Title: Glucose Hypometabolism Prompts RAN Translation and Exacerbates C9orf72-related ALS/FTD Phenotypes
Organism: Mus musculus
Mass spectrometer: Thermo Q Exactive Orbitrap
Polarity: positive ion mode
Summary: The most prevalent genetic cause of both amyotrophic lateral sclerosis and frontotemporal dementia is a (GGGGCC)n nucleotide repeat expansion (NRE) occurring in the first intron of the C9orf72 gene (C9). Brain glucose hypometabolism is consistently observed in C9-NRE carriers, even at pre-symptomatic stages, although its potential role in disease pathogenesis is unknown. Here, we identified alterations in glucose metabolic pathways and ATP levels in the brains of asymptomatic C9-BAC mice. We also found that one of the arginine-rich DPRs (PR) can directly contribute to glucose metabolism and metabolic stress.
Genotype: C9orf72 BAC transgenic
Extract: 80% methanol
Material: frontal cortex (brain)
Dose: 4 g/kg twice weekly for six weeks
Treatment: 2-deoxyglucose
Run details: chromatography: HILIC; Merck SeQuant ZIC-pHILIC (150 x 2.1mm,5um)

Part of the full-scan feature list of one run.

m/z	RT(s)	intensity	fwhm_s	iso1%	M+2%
144.982	565	2.2e6	44	5	46
166.053	566	1.1e6	9	5	4
171.112	567	7.3e5	45	-	-
254.160	567	7.1e5	14	12	-
83.060	570	3.7e6	32	-	-
133.073	571	4.4e6	5	-	-
83.060	572	3.0e6	7	-	-
280.091	573	3.0e6	12	9	-
114.066	573	1.3e6	6	-	-
515.212	575	1.4e6	8	17	-
132.091	576	6.4e5	25	-	-
258.109	577	1.1e8	12	9	1
90.055	577	3.9e6	7	-	-
389.178	578	1.2e7	12	12	2
651.317	578	8.8e5	10	28	-
258.098	579	5.5e5	11	-	-
132.071	580	6.5e6	12	-	-
132.070	580	2.4e6	19	-	-
132.068	580	1.2e6	22	-	-
520.248	580	1.1e6	11	17	-
132.066	580	1.0e6	23	-	-
263.134	580	6.7e5	6	-	-
132.085	582	1.4e6	20	-	-
264.142	583	1.9e6	16	-	-
656.353	583	8.6e5	11	26	-
787.422	583	5.5e5	10	32	-
132.076	584	9.4e8	28	0	-
263.145	584	1.1e8	14	9	1
133.080	584	4.2e7	28	2	-
133.073	584	9.6e6	26	5	-
525.284	584	5.9e6	11	18	5
154.058	584	3.8e6	19	6	-
81.045	584	1.2e6	31	-	-
136.048	584	8.6e5	18	-	-
285.127	585	1.6e6	17	-	-
416.196	585	1.0e6	14	9	-
132.087	586	6.6e5	24	-	-
114.066	589	1.1e7	28	5	-
129.066	590	5.8e6	17	5	-
190.129	591	6.6e5	24	-	-
90.055	592	1.1e7	22	3	-
230.095	592	2.8e6	13	12	5
361.164	592	9.0e5	13	-	-
276.143	594	3.2e6	10	12	-
217.129	594	9.0e5	14	10	-
83.060	595	3.0e6	15	-	-
120.065	596	8.8e6	12	5	-
343.164	596	5.8e5	18	-	-
104.107	600	1.5e6	22	-	-
262.128	600	1.1e6	10	-	-
146.092	601	1.1e7	11	5	-
189.123	601	8.0e5	13	-	-
123.055	602	8.7e5	37	-	-
83.060	606	2.9e6	10	-	-
104.070	607	9.5e6	4	-	-
247.057	607	1.6e6	9	8	-
144.982	608	2.2e6	12	5	46
248.112	608	1.7e6	9	12	-
254.160	608	8.0e5	22	13	-
87.044	611	5.8e6	4	-	-
169.058	611	2.0e6	10	4	-
120.065	611	1.3e6	5	-	-
131.053	611	1.1e6	4	-	-
128.017	611	7.1e5	4	-	-
101.071	611	5.9e5	5	-	-
176.102	612	5.0e6	10	6	-
84.044	612	9.3e5	5	-	-
104.070	613	1.9e8	5	-	-
345.077	613	5.5e5	11	12	-
87.044	617	2.1e7	7	-	-
86.060	617	1.5e7	6	-	-
147.076	618	3.7e8	11	5	1
130.050	618	9.7e7	11	6	1
148.079	618	2.1e7	7	2	1
171.076	618	1.0e7	13	8	-
148.073	618	2.8e6	14	-	-
84.044	618	2.0e6	6	3	-
101.071	618	1.6e6	13	4	-
293.144	618	1.1e6	13	-	-
127.086	618	7.4e5	21	-	-
522.119	619	3.6e6	9	13	13
647.133	619	1.2e6	9	21	18
397.105	619	7.6e5	9	21	-
543.173	619	6.3e5	9	11	-
104.070	620	3.1e8	7	5	-
126.022	620	2.4e8	8	0	5
167.048	620	2.1e7	14	-	-
143.048	620	1.2e7	14	2	4
229.085	620	3.9e6	11	8	4
272.090	620	1.9e6	11	7	-
127.021	620	1.8e6	14	-	-
500.168	620	9.8e5	7	7	-
772.148	620	5.8e5	9	25	32
147.066	620	5.7e5	12	-	-
87.044	621	2.2e7	11	5	-
86.060	621	2.0e7	7	4	-
127.025	621	5.4e6	14	-	-
479.113	621	2.3e6	9	15	12
501.065	621	1.6e6	9	10	20
604.128	621	1.3e6	9	15	19
105.067	621	1.3e6	18	-	-
169.044	621	1.0e6	14	-	-
518.091	621	6.0e5	8	-	-
251.036	623	1.7e7	12	4	9
148.080	623	1.6e7	5	-	-
128.070	623	5.2e6	20	-	-
376.050	623	2.8e6	9	7	12
127.019	623	8.8e5	13	-	-
108.011	623	8.0e5	9	-	-
626.079	623	5.6e5	8	11	25
168.051	624	1.0e6	14	-	-
316.527	626	6.5e5	26	47	-
104.070	627	2.3e8	11	-	-
87.044	627	1.4e7	8	-	-
207.018	627	8.0e5	14	10	42
310.112	628	3.1e6	11	12	2
274.091	628	1.1e6	10	10	-
292.102	628	6.8e5	12	15	-
144.982	631	2.4e6	8	-	-
170.057	631	6.3e5	13	-	-
76.039	632	1.2e6	5	-	-
130.159	633	1.6e6	139	-	-
104.107	633	8.5e5	31	-	-
132.101	633	8.3e5	53	-	-
118.061	636	6.5e6	12	3	-
133.060	636	5.3e6	11	4	1
76.039	637	1.9e6	10	3	-
227.113	638	5.2e7	12	10	1
664.115	638	1.4e6	13	24	6
210.087	638	1.2e6	12	10	-
233.914	638	7.7e5	17	8	99
246.155	638	6.1e5	12	-	-
315.157	638	5.4e5	43	-	-
86.060	639	4.3e6	10	-	-
144.982	639	3.5e6	11	4	43
228.110	639	7.7e5	11	-	-
249.095	639	6.6e5	12	11	-
266.123	640	9.0e5	18	12	-
123.055	642	1.2e6	38	-	-
233.112	642	7.8e5	13	9	-
216.063	643	2.2e7	11	5	1
198.052	643	7.7e5	11	6	-
431.118	643	5.8e5	10	13	-
238.044	644	1.2e6	13	6	-
175.107	647	6.3e5	52	-	-
106.050	648	1.0e7	6	-	-
399.143	648	4.2e6	16	16	5
261.144	649	1.1e7	10	12	1
132.076	650	3.8e7	31	-	-
156.076	650	3.3e7	11	7	1
83.060	650	3.6e6	66	-	-
223.118	650	2.5e6	10	12	-
106.086	650	1.2e6	16	5	-
81.045	650	9.9e5	29	5	-
452.216	650	8.3e5	8	-	-
241.129	651	7.6e7	11	11	1
212.094	651	2.0e7	10	8	5
176.102	651	7.7e6	10	6	1
159.076	651	1.9e6	10	7	-
110.071	651	1.5e6	8	13	-
242.126	651	1.0e6	11	-	-
194.048	651	1.0e6	10	7	-
224.102	651	8.8e5	10	13	-
130.159	653	1.4e6	13	-	-
186.077	653	6.4e5	5	-	-
426.046	654	2.4e6	12	13	-
637.133	654	6.2e5	10	27	9
163.132	655	3.9e6	147	-	-
559.157	655	3.1e6	12	20	4
123.055	656	1.1e6	12	-	-
136.061	657	1.7e6	41	-	-
184.080	657	1.1e6	16	-	-
81.045	657	8.9e5	10	-	-
348.069	658	5.5e7	14	11	2
262.050	658	1.2e7	16	4	3
184.073	660	2.6e8	13	5	1
531.135	660	8.6e6	11	18	3
185.070	660	9.0e5	13	-	-
591.101	660	8.2e5	12	26	8
370.051	660	7.6e5	17	13	-
367.138	661	4.6e6	10	13	2
695.131	661	1.1e6	11	24	8
218.113	661	6.5e5	19	10	-
206.055	662	8.0e5	18	-	-
184.062	662	7.8e5	12	-	-
232.128	666	1.1e7	13	9	1
175.082	666	5.6e5	11	-	-
491.156	668	1.1e6	12	-	-
123.055	669	8.8e5	10	-	-
308.090	672	1.1e8	13	11	5
615.173	672	1.6e6	10	24	10
179.048	672	8.1e5	14	-	-
519.177	673	5.5e5	12	24	14
144.982	674	2.7e6	11	5	41
330.072	678	4.1e6	23	11	4
163.132	678	3.9e6	22	-	-
84.044	678	2.7e6	5	-	-
132.102	678	9.9e5	42	-	-
123.055	678	9.7e5	14	-	-
346.046	678	5.5e5	19	-	-
137.071	679	1.8e6	24	-	-
245.112	679	1.3e6	14	11	-
148.053	680	3.7e6	7	-	-
148.052	680	1.3e6	11	-	-
148.060	682	6.3e8	12	6	1
171.076	682	8.7e6	12	8	-
102.055	682	7.9e6	11	5	-
83.060	682	3.1e6	7	-	-
104.070	682	3.1e6	14	-	-
149.057	682	2.6e6	12	6	-
189.086	682	1.1e6	12	6	-
130.050	684	6.3e7	12	5	-
84.044	684	4.9e6	6	6	-
114.066	684	1.4e6	62	-	-
131.034	684	6.6e5	11	-	-
148.067	685	2.9e6	7	11	20
148.069	685	1.3e6	9	-	-
136.061	688	1.0e6	8	-	-
162.076	689	1.3e7	11	7	1
489.113	689	2.6e6	11	16	4
144.982	689	2.3e6	35	-	-
144.065	689	1.3e6	8	7	-
304.113	689	9.0e5	12	15	-
131.053	691	1.5e6	8	-	-
83.060	692	3.1e6	68	-	-
88.039	692	1.0e6	4	-	-
81.045	692	7.9e5	251	-	-
171.149	693	1.3e6	333	-	-
156.076	694	6.6e6	31	-	-
406.144	694	5.5e5	9	16	-
212.094	695	1.4e7	42	7	4
123.055	695	8.1e5	5	-	-
289.150	695	7.5e5	11	12	-
134.044	697	6.8e7	11	5	1
116.034	697	3.9e6	9	2	-
88.039	697	3.4e6	9	3	-
175.071	697	2.0e6	11	8	-
259.092	697	9.1e5	11	13	-
74.024	697	7.0e5	11	-	-
392.129	697	5.5e5	8	21	-
157.060	698	1.4e6	11	9	-
233.149	699	6.6e7	12	11	1
276.118	699	3.4e7	9	11	1
231.097	699	1.9e6	13	11	-
147.076	700	7.4e6	53	-	-
144.102	700	4.7e6	12	8	-
104.070	700	3.1e6	8	-	-
275.052	702	7.2e5	11	-	-
205.081	704	3.8e6	8	7	-
219.133	704	8.5e5	11	11	-
241.030	704	7.9e5	13	7	10
310.112	704	6.6e5	24	10	-
260.196	705	6.6e6	16	13	1
256.092	705	3.8e6	10	11	-
212.052	705	1.8e6	8	8	-
136.061	705	1.0e6	182	-	-
219.097	705	5.4e5	18	-	-
280.102	705	5.4e5	12	8	-
234.076	706	8.6e5	16	8	5
190.070	707	2.8e6	10	8	-
132.102	707	8.7e5	356	-	-
424.063	707	6.6e5	10	-	-
142.026	708	3.5e7	12	0	1
283.044	708	3.5e6	10	3	1
143.029	708	8.0e5	12	-	-
164.008	708	6.6e5	24	-	-
277.138	710	1.7e6	12	11	-
271.103	711	6.8e5	15	11	-
384.114	713	4.6e6	10	15	2
231.026	716	5.6e5	11	-	-
247.128	717	1.7e6	12	11	-
173.021	717	6.4e5	10	-	-
104.070	718	3.3e6	40	-	-
235.092	721	1.0e6	13	10	-
242.076	721	9.3e5	11	8	-
560.077	722	9.1e5	13	18	4
148.060	723	1.8e7	16	-	-
223.074	723	2.5e6	12	8	4
220.003	723	5.6e5	14	-	-
198.037	724	5.3e7	11	7	1
176.055	724	2.1e7	13	7	1
134.044	724	9.5e6	14	5	1
158.044	724	4.1e6	11	6	-
214.011	724	2.2e6	13	7	7
171.112	724	2.2e6	24	-	-
116.034	724	6.7e5	13	-	-
88.039	724	6.4e5	13	-	-
373.084	725	3.2e6	12	13	2
239.063	725	2.5e6	11	10	-
105.042	725	2.0e6	13	5	-
325.042	729	1.0e6	12	10	-
233.112	733	8.1e6	11	10	1
216.086	733	5.4e5	11	11	-
428.035	735	2.2e6	15	10	2
151.625	736	1.4e6	12	15	-
262.102	736	5.5e5	24	11	-
447.066	737	1.7e6	12	13	3
175.144	741	8.6e5	9	9	-
608.087	741	8.2e5	14	24	6
203.150	744	5.8e5	26	8	-
349.053	745	6.4e6	12	10	2
137.045	745	1.6e6	14	6	-
204.086	747	5.5e6	10	9	1
138.055	747	7.0e5	11	8	-
186.076	749	1.4e6	11	9	-
248.052	752	6.4e5	13	-	-
83.060	754	2.1e6	6	-	-
324.058	754	9.1e5	15	10	-
103.086	764	1.2e6	24	5	-
273.036	774	7.0e5	12	7	-
437.132	777	8.2e5	13	16	3
144.982	778	1.7e6	204	-	-
427.094	782	1.4e6	13	15	8
83.060	786	2.4e6	33	-	-
189.159	794	1.3e7	16	10	1
364.064	794	8.0e6	11	10	2
152.056	794	5.9e5	11	6	-
584.087	801	6.6e5	14	21	5
171.149	803	1.2e6	42	-	-
278.063	803	8.9e5	16	7	-
261.036	804	9.0e5	16	7	2
118.086	807	1.6e6	461	-	-
277.102	813	2.4e7	13	11	2
299.084	813	5.7e5	10	13	-
191.138	825	1.1e6	14	8	-
613.157	827	2.3e6	14	23	9
163.132	833	4.7e6	186	-	-
189.134	843	7.2e5	20	8	-
112.087	844	6.1e5	81	-	-
156.076	844	6.1e5	58	-	-
133.097	846	1.1e6	15	5	-
116.070	846	5.6e5	22	6	-
246.180	855	3.0e6	15	11	-
631.168	857	8.0e6	11	25	6
148.060	857	4.8e6	14	6	1
287.086	857	6.0e5	11	12	-
305.097	858	3.4e7	11	12	2
327.079	858	9.6e6	14	12	2
343.053	858	1.1e6	14	13	6
408.160	858	7.0e5	15	17	-
83.060	859	2.7e6	54	-	-
161.128	863	1.3e7	9	-	-
144.102	863	1.8e6	9	-	-
171.149	863	1.3e6	32	-	-
161.128	868	1.4e7	10	7	-
144.102	868	2.0e6	10	8	-
444.030	881	6.4e5	17	11	3
171.149	884	1.2e6	13	-	-
338.029	884	7.6e5	13	8	4
136.061	889	8.2e5	14	-	-
123.055	893	1.2e6	355	7	-
112.087	893	6.9e5	81	-	-
171.149	898	1.2e6	46	-	-
156.076	901	6.3e5	57	-	-
232.165	902	5.6e5	14	11	-
136.061	905	8.3e5	79	-	-
147.112	906	1.8e7	15	0	1
148.116	906	1.2e6	15	2	-
130.086	907	3.1e6	17	6	-
181.028	919	7.8e5	285	-	-
175.118	934	6.1e7	26	6	-
130.159	934	1.7e6	382	-	-
464.080	934	1.0e6	14	17	4
176.116	934	9.2e5	25	-	-
136.061	982	7.5e5	43	-	-
114.091	992	1.6e6	388	-	-
105.042	1003	7.9e5	105	5	-
112.087	1003	7.3e5	117	-	-
136.061	1027	6.6e5	33	-	-
163.132	1049	5.4e6	187	-	-
180.159	1049	1.6e6	370	8	-
171.149	1049	1.1e6	15	-	-
124.086	1723	5.9e5	7	-	-
124.086	1750	2.9e6	6	-	-
123.079	1750	2.5e6	6	-	-
123.079	1757	4.8e6	5	-	-
158.153	1757	7.0e5	4	-	-
149.082	1757	6.6e5	4	-	-
123.079	1782	4.2e6	4	-	-
125.090	1782	7.7e5	6	-	-
190.062	1782	7.3e5	7	-	-
154.158	1782	5.9e5	6	-	-
123.079	1793	6.9e6	6	-	-
124.086	1793	6.4e6	6	-	-
154.159	1793	2.5e6	11	-	-
